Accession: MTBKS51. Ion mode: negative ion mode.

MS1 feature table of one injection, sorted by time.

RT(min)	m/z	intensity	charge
16.65	136.894	1.4e1	-
16.66	1136.843	2.6e1	-
16.66	657.411	1.9e1	-
16.67	485.281	4.1e1	-
16.67	1209.887	2.8e1	-
16.67	707.463	2.7e1	-
16.67	740.324	2.2e1	-
16.67	1267.899	1.6e1	-
16.68	889.675	3.4e1	-
16.68	845.603	5.6e1	-
16.68	915.684	3.5e1	-
16.68	1162.846	3.0e1	-
16.68	1103.835	3.0e1	-
16.68	1281.915	2.9e1	-
16.68	1295.921	1.9e1	-
16.68	1159.849	1.8e1	-
16.69	199.854	4.2e1	-
16.69	144.922	2.6e1	-
16.69	999.800	1.8e1	-
16.69	1701.189	1.4e1	-
16.70	685.506	5.0e1	-
16.70	1047.767	2.7e1	-
16.70	1211.871	2.4e1	-
16.70	1197.800	1.4e1	-
16.70	1223.884	1.3e1	-
16.71	125.902	1.5e1	-
16.72	951.773	5.0e1	-
16.72	806.606	4.5e1	-
16.72	925.220	4.0e1	1
16.72	953.782	2.7e1	-
16.72	1117.847	2.6e1	-
16.72	1143.845	2.5e1	-
16.72	1441.050	1.0e1	-
16.73	1145.829	3.1e1	-
16.73	999.778	1.9e1	-
16.73	1102.817	1.7e1	-
16.73	1147.855	4.5e1	-
16.73	993.735	2.3e1	-
16.73	509.323	1.8e1	-
16.73	123.904	1.2e1	-
